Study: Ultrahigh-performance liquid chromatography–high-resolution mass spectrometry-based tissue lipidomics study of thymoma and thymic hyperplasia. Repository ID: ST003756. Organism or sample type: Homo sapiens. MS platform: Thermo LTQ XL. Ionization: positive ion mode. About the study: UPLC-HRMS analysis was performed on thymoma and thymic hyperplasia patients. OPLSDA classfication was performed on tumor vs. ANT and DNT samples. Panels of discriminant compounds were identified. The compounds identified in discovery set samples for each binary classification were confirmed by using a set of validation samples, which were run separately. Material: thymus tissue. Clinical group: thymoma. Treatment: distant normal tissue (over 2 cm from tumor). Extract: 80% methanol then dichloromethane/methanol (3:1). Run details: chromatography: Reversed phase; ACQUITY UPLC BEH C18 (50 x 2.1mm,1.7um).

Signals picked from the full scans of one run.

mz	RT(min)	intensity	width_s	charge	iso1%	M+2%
770.567	10.11	6.0e3	18	-	-	-
836.613	10.13	1.2e4	18	1	56	-
752.555	10.13	5.1e3	14	1	49	-
685.185	10.14	7.6e3	7	-	-	-
628.549	10.14	3.9e3	31	-	-	-
712.233	10.16	6.2e4	15	1	51	29
685.222	10.16	1.2e4	11	-	-	-
812.640	10.16	5.2e3	5	-	-	-
748.583	10.18	4.0e4	15	1	37	-
196.749	10.18	7.5e3	28	-	-	-
603.510	10.18	5.1e3	15	-	-	-
740.262	10.18	3.1e3	11	-	-	-
690.193	10.18	3.0e3	16	-	-	-
747.625	10.18	2.9e3	12	-	-	-
686.183	10.20	7.2e3	8	1	31	-
838.630	10.20	4.2e3	19	-	-	-
790.537	10.20	3.7e3	18	-	-	-
745.618	10.21	2.4e4	17	-	-	-
860.518	10.21	3.6e3	16	1	78	-
604.511	10.21	3.4e3	16	-	-	-
766.533	10.23	1.1e4	16	1	35	-
684.230	10.23	8.5e3	16	1	47	56
196.745	10.23	7.1e3	6	-	-	-
685.231	10.23	5.6e3	11	1	50	36
684.244	10.23	5.2e3	7	-	-	-
793.565	10.23	4.3e3	29	-	-	-
429.304	10.23	3.1e3	20	-	-	-
716.226	10.23	3.1e3	11	-	-	-
812.538	10.25	6.5e3	30	-	-	-
146.165	10.25	3.3e3	31	-	-	-
198.643	10.27	4.8e3	22	-	-	-
750.587	10.27	4.6e3	15	-	-	-
877.545	10.32	4.6e3	28	-	-	-
689.209	10.32	3.2e3	15	-	-	-
149.128	10.32	3.0e3	30	-	-	-
603.499	10.32	2.9e3	20	-	-	-
774.599	10.37	7.3e4	15	1	32	9
797.649	10.37	3.2e3	20	-	-	-
102.130	10.39	4.1e3	12	-	-	-
813.541	10.39	3.3e3	38	-	-	-
198.640	10.41	4.0e3	14	-	-	-
144.138	10.41	3.4e3	7	-	-	-
824.613	10.41	3.0e3	17	1	55	-
802.629	10.43	8.3e3	16	1	52	16
551.629	10.43	3.4e3	36	-	-	-
196.749	10.44	7.4e3	11	-	-	-
715.603	10.44	6.5e3	15	-	-	-
816.571	10.44	4.8e3	51	-	-	-
835.613	10.48	3.6e3	33	-	-	-
272.222	10.48	3.0e3	24	-	-	-
794.568	10.50	3.2e3	9	-	-	-
771.634	10.52	5.1e3	16	-	-	-
586.538	10.52	4.6e3	13	-	-	-
550.626	10.53	9.2e3	47	-	-	-
227.164	10.53	3.5e3	14	-	-	-
198.643	10.55	3.8e3	15	-	-	-
174.054	10.55	3.0e3	71	-	-	-
754.571	10.59	6.3e3	15	1	60	-
198.652	10.59	3.7e3	10	-	-	-
662.570	10.61	1.7e4	15	1	55	8
634.538	10.61	1.6e4	13	1	34	-
172.096	10.61	4.2e3	25	-	-	-
346.330	10.61	3.3e3	13	-	-	-
822.633	10.64	3.3e3	14	-	-	-
796.619	10.66	4.3e4	16	1	39	10
771.606	10.66	4.8e3	16	-	-	-
198.645	10.66	3.9e3	13	-	-	-
178.037	10.66	3.2e3	11	-	-	-
734.567	10.68	8.7e3	18	-	-	-
196.752	10.68	6.2e3	8	-	-	-
749.611	10.68	4.1e3	22	-	-	-
784.582	10.70	1.8e4	17	1	51	7
660.555	10.71	5.2e4	14	1	38	-
688.586	10.71	5.1e4	16	1	35	9
596.618	10.71	5.3e3	10	1	42	-
596.580	10.71	5.1e3	8	-	-	-
772.619	10.73	4.8e4	19	-	-	-
770.602	10.73	7.0e3	21	-	-	-
596.571	10.73	4.0e3	14	-	-	-
502.291	10.73	3.2e3	17	-	-	-
613.557	10.75	8.3e3	15	-	-	-
196.750	10.75	6.5e3	24	-	-	-
584.523	10.77	1.5e4	16	1	32	-
198.647	10.77	4.0e3	16	-	-	-
686.569	10.79	1.3e4	17	1	48	-
612.554	10.81	2.3e4	17	-	-	-
714.600	10.81	1.5e4	16	-	-	-
794.566	10.81	9.9e3	20	1	53	-
524.538	10.81	9.9e3	15	-	-	-
196.754	10.81	5.6e3	10	-	-	-
117.138	10.82	6.9e4	40	-	-	-
123.055	10.82	5.8e4	175	-	-	-
569.596	10.82	3.4e3	13	-	-	-
687.202	10.82	3.1e3	8	-	-	-
150.112	10.88	8.3e3	63	-	-	-
525.540	10.88	3.9e3	15	-	-	-
800.613	10.90	1.4e4	20	1	54	-
143.154	10.90	8.5e3	46	-	-	-
115.122	10.91	2.9e4	271	-	-	-
142.026	10.91	3.2e3	10	-	-	-
196.750	10.93	6.4e3	16	-	-	-
770.568	10.95	7.0e4	15	1	34	8
104.106	10.95	2.8e4	143	-	-	-
752.557	10.97	3.8e4	15	1	38	-
157.133	10.97	3.0e3	53	-	-	-
702.541	11.01	1.3e4	18	1	39	-
838.630	11.04	3.8e4	14	1	47	13
595.612	11.04	3.0e4	12	1	26	6
754.561	11.04	3.5e3	15	-	-	-
576.568	11.04	2.9e3	16	-	-	-
622.611	11.08	1.7e4	16	1	39	-
130.122	11.10	4.0e3	26	-	-	-
964.778	11.12	5.3e3	34	1	63	26
732.550	11.12	4.1e3	20	1	42	-
798.634	11.12	3.1e3	21	-	-	-
936.746	11.15	3.6e3	21	1	54	-
666.603	11.15	3.3e3	17	-	-	-
196.755	11.17	5.8e3	5	-	-	-
102.125	11.21	4.7e3	8	-	-	-
1081.738	11.21	3.6e3	13	-	-	-
478.290	11.23	6.6e3	15	-	-	-
990.792	11.23	6.5e3	36	1	76	-
760.583	11.26	3.5e4	17	1	41	-
631.468	11.26	1.5e4	15	1	38	-
196.753	11.26	6.6e3	22	-	-	-
738.602	11.26	6.1e3	20	1	56	-
1080.737	11.26	3.9e3	21	-	-	-
615.494	11.28	4.0e4	14	1	27	7
963.765	11.28	3.6e3	19	-	-	-
575.497	11.30	4.7e3	10	-	-	-
137.070	11.30	3.5e3	19	-	-	-
663.475	11.32	5.7e3	17	1	51	-
794.551	11.32	2.9e3	10	-	-	-
610.565	11.35	5.5e3	16	-	-	-
610.557	11.37	6.6e3	15	-	-	-
196.747	11.37	6.2e3	14	-	-	-
962.762	11.37	5.2e3	23	-	-	-
664.559	11.39	3.6e3	16	1	55	-
764.617	11.41	4.7e3	14	-	-	-
196.750	11.42	6.3e3	9	-	-	-
660.574	11.42	6.0e3	15	1	37	-
689.491	11.42	5.4e3	14	1	40	-
246.242	11.42	3.5e3	33	-	-	-
641.509	11.44	3.6e4	16	1	32	8
657.483	11.44	1.5e4	15	1	40	-
692.615	11.44	4.5e3	17	1	45	-
143.081	11.44	3.3e3	3	-	-	-
284.294	11.44	3.3e3	17	-	-	-
637.534	11.44	3.0e3	8	-	-	-
636.580	11.46	7.8e3	14	1	45	-
688.605	11.46	7.7e3	23	1	45	-
636.537	11.48	8.8e3	14	1	35	-
102.129	11.48	5.5e3	5	-	-	-
601.512	11.48	3.2e3	19	-	-	-
754.571	11.50	5.3e3	18	-	-	-
172.097	11.53	3.0e3	10	-	-	-
638.558	11.55	1.6e4	12	-	-	-
704.556	11.55	3.5e3	19	-	-	-
196.752	11.59	7.0e3	14	-	-	-
174.054	11.59	3.1e3	37	-	-	-
728.557	11.60	5.6e4	14	1	32	-
240.180	11.62	6.3e3	148	-	-	-
145.169	11.64	7.5e4	5	-	-	-
765.607	11.64	7.1e3	15	-	-	-
198.643	11.66	4.0e3	19	-	-	-
947.770	11.66	3.4e3	44	-	-	-
762.558	11.66	3.0e3	5	-	-	-
566.549	11.68	2.4e4	16	1	31	-
784.579	11.68	3.0e3	21	1	63	-
611.606	11.75	5.6e3	18	-	-	-
829.597	11.75	5.5e3	16	1	56	-
218.211	11.75	4.2e3	12	-	-	-
158.081	11.75	3.9e3	24	-	-	-
762.572	11.76	4.7e3	21	-	-	-
781.616	11.78	6.2e3	12	1	40	-
973.785	11.78	2.9e3	44	-	-	-
788.584	11.80	1.5e4	20	1	56	-
762.641	11.80	8.5e3	17	1	24	-
811.637	11.80	3.0e3	23	-	-	-
796.582	11.82	3.4e4	16	1	41	12
974.798	11.82	4.2e3	27	1	72	-
788.514	11.82	3.4e3	15	-	-	-
788.549	11.84	6.5e3	10	-	-	-
814.674	11.84	5.6e3	23	-	-	-
788.536	11.84	4.7e3	11	-	-	-
788.713	11.84	3.2e3	16	-	-	-
789.648	11.85	7.0e3	18	-	-	-
788.697	11.85	4.1e3	11	1	58	-
682.361	11.85	3.3e3	36	-	-	-
198.653	11.87	3.2e3	11	-	-	-
789.656	11.89	5.8e3	20	-	-	-
197.156	11.91	3.7e3	23	-	-	-
576.569	11.91	3.2e3	20	-	-	-
794.577	11.91	3.1e3	44	-	-	-
838.628	11.92	5.7e3	18	1	64	-
643.632	11.92	4.2e3	79	-	-	-
904.582	11.92	3.4e3	16	-	-	-
196.754	11.94	7.2e3	15	-	-	-
788.678	11.94	5.6e3	19	1	39	-
637.621	11.94	4.5e3	14	-	-	-
